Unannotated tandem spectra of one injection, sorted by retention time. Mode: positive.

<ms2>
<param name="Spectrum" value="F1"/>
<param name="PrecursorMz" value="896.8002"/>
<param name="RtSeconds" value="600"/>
<Mz>573.485 574.490 575.496 576.505 577.507 597.485 598.489 599.501 600.503 601.514 622.489 623.495 863.688 868.732 879.735 880.715 885.672 885.755</Mz>
<i>0.075 0.196 0.274 0.277 0.278 0.278 0.146 1.000 0.103 0.338 0.088 0.148 0.103 0.135 0.688 0.329 0.936 0.546</i>
</ms2>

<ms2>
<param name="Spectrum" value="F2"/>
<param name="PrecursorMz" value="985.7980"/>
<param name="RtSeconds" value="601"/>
<Mz>920.771 925.718 928.827 949.721 985.790</Mz>
<i>0.022 0.140 0.022 1.000 0.128</i>
</ms2>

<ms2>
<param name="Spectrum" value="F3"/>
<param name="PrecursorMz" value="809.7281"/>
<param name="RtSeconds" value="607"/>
<Mz>467.407 495.440 523.471 551.501 579.529 768.589 768.705 809.727</Mz>
<i>0.071 0.853 0.467 0.353 0.047 0.041 1.000 0.119</i>
</ms2>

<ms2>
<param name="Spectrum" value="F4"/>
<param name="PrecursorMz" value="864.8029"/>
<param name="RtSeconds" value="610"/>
<Mz>88.113 537.485 559.469 561.486 563.500 573.484 575.500 577.515 585.483 587.499 599.500 601.516 841.720 858.750 864.790</Mz>
<i>0.066 0.026 0.089 0.197 0.142 0.045 0.025 0.059 0.056 0.032 0.129 0.127 0.081 1.000 0.318</i>
</ms2>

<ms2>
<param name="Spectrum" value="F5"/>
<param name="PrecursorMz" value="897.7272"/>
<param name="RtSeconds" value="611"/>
<Mz>287.236 313.272 575.500 576.503 578.519 597.484 598.489 599.501 600.504 601.516 602.520 623.501 624.504 626.519 862.731 880.742 884.764 894.887</Mz>
<i>0.072 0.053 0.615 1.000 0.086 0.126 0.246 0.263 0.503 0.119 0.242 0.127 0.322 0.065 0.062 0.691 0.111 0.062</i>
</ms2>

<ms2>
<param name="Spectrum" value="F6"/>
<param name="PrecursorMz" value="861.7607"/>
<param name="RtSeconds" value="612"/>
<Mz>59.063 263.237 265.252 547.469 549.485 551.502 573.485 575.501 577.514 601.516 603.533 829.722 846.749 861.761</Mz>
<i>0.021 0.030 0.022 0.553 1.000 0.060 0.663 0.612 0.044 0.544 0.025 0.041 0.048 0.226</i>
</ms2>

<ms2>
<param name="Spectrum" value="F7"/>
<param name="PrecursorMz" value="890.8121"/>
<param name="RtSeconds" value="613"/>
<Mz>88.113 547.469 549.485 551.499 562.490 563.498 564.505 573.484 575.500 577.516 579.531 601.516 602.521 603.532 846.749 861.758 873.742 890.808</Mz>
<i>0.224 0.166 0.373 0.021 0.015 0.015 0.021 0.242 0.231 0.062 0.055 0.213 0.014 0.058 0.027 0.347 0.023 1.000</i>
</ms2>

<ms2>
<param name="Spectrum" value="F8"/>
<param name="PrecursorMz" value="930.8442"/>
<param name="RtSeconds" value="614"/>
<Mz>102.129 603.532 605.547 896.766 904.737 904.822 916.825 930.841</Mz>
<i>0.126 0.038 0.041 0.027 0.166 0.047 1.000 0.417</i>
</ms2>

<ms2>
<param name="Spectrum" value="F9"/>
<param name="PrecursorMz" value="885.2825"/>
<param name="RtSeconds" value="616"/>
<Mz>263.237 313.274 563.502 564.504 573.485 575.500 577.515 580.825 599.500 601.515 837.729 855.737 867.829 868.742 885.286</Mz>
<i>0.033 0.028 0.037 0.035 0.289 1.000 0.259 0.031 0.755 0.132 0.023 0.078 0.037 0.024 0.075</i>
</ms2>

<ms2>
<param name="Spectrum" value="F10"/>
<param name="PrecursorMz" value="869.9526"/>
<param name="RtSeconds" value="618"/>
<Mz>535.469 537.485 547.470 549.484 561.484 563.502 575.500 577.514 589.516 834.750</Mz>
<i>0.156 0.366 0.056 0.083 0.385 0.109 0.374 0.043 0.078 1.000</i>
</ms2>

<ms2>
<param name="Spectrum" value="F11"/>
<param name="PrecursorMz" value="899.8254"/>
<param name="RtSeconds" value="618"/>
<Mz>339.288 575.500 576.504 577.515 578.518 598.487 599.499 600.502 601.515 602.517 603.532 604.534 625.515 626.519 864.746 881.752 882.756 896.899</Mz>
<i>0.044 0.100 0.154 0.050 0.073 0.063 0.734 0.977 0.781 1.000 0.291 0.454 0.098 0.201 0.111 0.042 0.930 0.064</i>
</ms2>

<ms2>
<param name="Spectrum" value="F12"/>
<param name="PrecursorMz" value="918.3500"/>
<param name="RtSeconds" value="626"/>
<Mz>611.924 612.882 613.887 614.895 615.508 615.890 886.777 889.786 906.753 915.401 918.343</Mz>
<i>0.035 0.290 0.900 0.310 0.046 0.042 0.025 0.020 0.076 0.036 1.000</i>
</ms2>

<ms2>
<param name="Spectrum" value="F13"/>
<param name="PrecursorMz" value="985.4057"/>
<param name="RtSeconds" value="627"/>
<Mz>88.113 102.128 612.882 613.887 614.892 918.347 932.758 932.857 982.743 982.777 982.870 983.399 985.404</Mz>
<i>0.211 0.042 0.075 1.000 0.072 0.114 0.036 0.214 0.048 0.029 0.154 0.128 0.995</i>
</ms2>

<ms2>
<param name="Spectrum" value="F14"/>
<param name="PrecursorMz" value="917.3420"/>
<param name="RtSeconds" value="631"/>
<Mz>599.499 601.515 603.530 611.877 612.881 613.889 614.893 917.339</Mz>
<i>0.021 0.064 0.055 0.075 0.729 0.509 0.046 1.000</i>
</ms2>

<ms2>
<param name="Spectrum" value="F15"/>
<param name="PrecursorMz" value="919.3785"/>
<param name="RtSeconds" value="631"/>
<Mz>612.882 613.889 614.891 615.897 917.339</Mz>
<i>0.109 0.717 1.000 0.063 0.051</i>
</ms2>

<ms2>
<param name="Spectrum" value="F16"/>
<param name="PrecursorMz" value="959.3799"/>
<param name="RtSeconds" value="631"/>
<Mz>59.062 102.128 612.883 613.888 614.892 615.894 919.350 959.373</Mz>
<i>0.028 0.092 0.042 0.556 1.000 0.061 0.702 0.285</i>
</ms2>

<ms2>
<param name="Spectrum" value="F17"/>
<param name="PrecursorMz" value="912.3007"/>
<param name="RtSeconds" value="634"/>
<Mz>561.484 563.500 565.517 575.500 577.516 589.515 591.531 603.531 607.850 608.856 609.862 610.868 611.877 612.881 613.892 862.781 894.858 912.311</Mz>
<i>0.026 0.423 0.151 0.152 0.176 0.313 0.089 0.140 0.175 0.193 0.186 0.135 0.085 0.054 0.023 1.000 0.039 0.952</i>
</ms2>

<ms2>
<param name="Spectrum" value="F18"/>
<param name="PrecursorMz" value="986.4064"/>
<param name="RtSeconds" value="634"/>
<Mz>88.113 563.498 565.514 577.518 589.515 591.531 607.850 608.859 609.864 610.870 611.876 612.882 862.783 894.859 912.310 912.797 912.866 986.410</Mz>
<i>0.070 0.068 0.026 0.028 0.054 0.069 0.203 0.218 0.208 0.156 0.108 0.060 0.265 0.047 1.000 0.275 0.026 0.550</i>
</ms2>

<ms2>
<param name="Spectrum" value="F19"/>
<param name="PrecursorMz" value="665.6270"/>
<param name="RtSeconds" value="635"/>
<Mz>147.116 161.132 368.338 369.351 370.355</Mz>
<i>0.021 0.023 0.029 0.679 1.000</i>
</ms2>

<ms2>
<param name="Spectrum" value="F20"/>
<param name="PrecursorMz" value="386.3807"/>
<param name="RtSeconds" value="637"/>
<Mz>57.075 79.055 81.070 119.084 121.099 121.112 123.116 131.084 133.100 135.114 147.115 149.129 161.131 175.147 215.193 233.230 369.350 386.381</Mz>
<i>0.030 0.035 0.104 0.105 0.087 0.033 0.121 0.057 0.165 0.165 0.262 0.079 0.161 0.033 0.044 0.030 1.000 0.039</i>
</ms2>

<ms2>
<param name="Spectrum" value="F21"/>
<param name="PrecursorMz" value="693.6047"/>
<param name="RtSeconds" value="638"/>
<Mz>135.116 147.116 148.119 161.131 162.134 369.349 370.353 371.356 372.360 676.595</Mz>
<i>0.025 0.038 0.024 0.039 0.024 0.492 0.868 1.000 0.392 0.023</i>
</ms2>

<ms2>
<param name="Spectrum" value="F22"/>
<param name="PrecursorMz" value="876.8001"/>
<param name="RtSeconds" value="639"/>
<Mz>265.251 339.287 575.497 577.512 578.528 578.882 578.921 579.082 579.269 579.526 601.603 603.527 604.559 605.135 605.535 859.768 873.987 876.791</Mz>
<i>0.070 0.035 0.315 1.000 0.112 0.040 0.038 0.090 0.079 0.185 0.030 0.851 0.033 0.039 0.092 0.165 0.071 0.657</i>
</ms2>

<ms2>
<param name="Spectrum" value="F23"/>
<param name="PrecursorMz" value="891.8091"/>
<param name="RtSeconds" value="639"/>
<Mz>265.251 575.497 577.515 579.528 591.530 592.533 603.530 604.534 605.544 891.808</Mz>
<i>0.039 0.127 1.000 0.114 0.023 0.044 0.744 0.027 0.020 0.214</i>
</ms2>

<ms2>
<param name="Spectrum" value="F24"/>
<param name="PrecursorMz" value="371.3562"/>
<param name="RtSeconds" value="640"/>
<Mz>133.100 135.116 145.101 147.116 149.132 159.116 161.132 163.147 175.147 189.163 201.163 215.179 229.194 243.211 259.239 273.257 369.350 371.356</Mz>
<i>0.036 0.036 0.023 0.108 0.048 0.026 0.119 0.024 0.043 0.024 0.031 0.051 0.023 0.041 0.029 0.023 1.000 0.158</i>
</ms2>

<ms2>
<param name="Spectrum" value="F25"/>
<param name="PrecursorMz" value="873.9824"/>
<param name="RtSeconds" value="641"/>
<Mz>161.132 203.179 215.179 243.211 259.240 287.273 369.350 381.348 383.363 577.521 666.612 678.483 678.616 786.591</Mz>
<i>0.025 0.022 0.022 0.033 0.027 0.032 1.000 0.153 0.070 0.026 0.134 0.029 0.089 0.027</i>
</ms2>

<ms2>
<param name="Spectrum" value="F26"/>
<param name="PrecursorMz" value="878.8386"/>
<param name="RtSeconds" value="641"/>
<Mz>369.350 576.504 577.515 578.520 579.523 580.535 581.538 603.533 604.536 605.540 861.778 875.990</Mz>
<i>0.036 0.050 0.311 0.930 1.000 0.042 0.044 0.123 0.533 0.685 0.051 0.028</i>
</ms2>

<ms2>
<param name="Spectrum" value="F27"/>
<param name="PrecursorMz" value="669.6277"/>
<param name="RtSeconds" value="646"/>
<Mz>147.116 161.131 162.134 369.350 370.354 371.357 372.361 669.624</Mz>
<i>0.020 0.022 0.020 0.219 0.812 1.000 0.432 0.645</i>
</ms2>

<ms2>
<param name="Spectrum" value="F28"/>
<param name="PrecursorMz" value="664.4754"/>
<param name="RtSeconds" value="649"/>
<Mz>347.290 361.308 369.350 373.310 562.398 647.545 649.589</Mz>
<i>0.021 0.123 0.391 0.065 0.023 0.023 1.000</i>
</ms2>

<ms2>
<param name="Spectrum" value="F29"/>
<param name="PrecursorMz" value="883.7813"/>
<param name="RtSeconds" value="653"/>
<Mz>551.500 577.516 579.531 599.496 601.511 605.547 627.527 878.811 880.933</Mz>
<i>0.024 0.834 0.798 0.030 0.025 0.929 0.033 1.000 0.031</i>
</ms2>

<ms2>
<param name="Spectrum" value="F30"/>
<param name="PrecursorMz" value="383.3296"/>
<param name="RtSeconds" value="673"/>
<Mz>69.068 88.115 119.080 119.089 121.100 133.105 149.130 383.331</Mz>
<i>0.021 0.072 0.084 0.294 0.056 0.296 0.094 1.000</i>
</ms2>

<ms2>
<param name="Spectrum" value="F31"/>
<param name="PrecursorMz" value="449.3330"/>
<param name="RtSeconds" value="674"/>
<Mz>59.062 149.023 167.033 191.069 209.080 279.157 383.329 391.282</Mz>
<i>0.036 1.000 0.109 0.024 0.032 0.049 0.060 0.131</i>
</ms2>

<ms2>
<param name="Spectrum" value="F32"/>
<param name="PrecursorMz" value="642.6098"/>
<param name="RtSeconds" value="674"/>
<Mz>149.023 167.033 177.104 189.161 191.068 192.077 209.079 243.204 279.157 363.174 369.329 369.352 383.333 383.365 391.284 449.340 492.170 492.399</Mz>
<i>1.000 0.286 0.030 0.062 0.188 0.042 0.235 0.070 0.218 0.261 0.043 0.647 0.331 0.118 0.682 0.048 0.050 0.806</i>
</ms2>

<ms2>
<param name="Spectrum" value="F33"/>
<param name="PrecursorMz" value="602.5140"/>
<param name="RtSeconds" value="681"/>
<Mz>88.113 149.022 189.017 219.054 279.095 279.156 301.139 391.282 413.264 436.327 436.342 602.516</Mz>
<i>0.085 0.147 0.023 0.025 0.053 0.027 0.050 0.067 1.000 0.037 0.101 0.085</i>
</ms2>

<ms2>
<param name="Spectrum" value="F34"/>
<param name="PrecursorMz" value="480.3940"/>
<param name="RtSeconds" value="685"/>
<Mz>88.113 89.117 177.090 297.078 339.286 392.291 393.235 445.362 463.382 480.396</Mz>
<i>1.000 0.356 0.026 0.027 0.029 0.031 0.031 0.058 0.123 0.853</i>
</ms2>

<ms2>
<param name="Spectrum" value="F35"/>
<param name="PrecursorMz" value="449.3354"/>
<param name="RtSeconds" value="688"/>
<Mz>59.063 163.111 165.090 175.111 177.089 191.106 205.122 219.136 383.334 401.340 429.241 429.372 449.336</Mz>
<i>0.266 0.033 0.191 0.023 0.023 0.025 0.039 0.021 0.030 0.020 0.037 1.000 0.123</i>
</ms2>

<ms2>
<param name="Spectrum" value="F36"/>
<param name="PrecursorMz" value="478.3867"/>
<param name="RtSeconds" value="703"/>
<Mz>88.113 383.330 478.388</Mz>
<i>1.000 0.189 0.285</i>
</ms2>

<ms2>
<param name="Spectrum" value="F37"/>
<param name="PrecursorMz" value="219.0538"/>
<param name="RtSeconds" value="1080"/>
<Mz>54.988 56.967 71.953 98.975 116.985 133.100 134.995 153.006 159.033 177.007 177.042 193.075 195.017 195.054 200.057 203.143 217.073 219.056</Mz>
<i>0.053 0.278 0.074 0.775 0.394 0.027 0.450 0.039 0.100 0.247 1.000 0.033 0.685 0.928 0.056 0.158 0.035 0.094</i>
</ms2>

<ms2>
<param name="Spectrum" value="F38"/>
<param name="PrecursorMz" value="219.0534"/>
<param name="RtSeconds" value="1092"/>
<Mz>54.988 56.966 71.953 98.976 116.985 134.996 153.006 158.009 158.995 159.031 177.005 177.042 195.017 195.053 200.060 203.142 217.071 219.053</Mz>
<i>0.046 0.162 0.122 0.746 0.369 0.376 0.088 0.028 0.034 0.148 0.339 1.000 0.805 0.981 0.066 0.095 0.062 0.082</i>
</ms2>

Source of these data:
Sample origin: Homo sapiens
Material: plasma
Title: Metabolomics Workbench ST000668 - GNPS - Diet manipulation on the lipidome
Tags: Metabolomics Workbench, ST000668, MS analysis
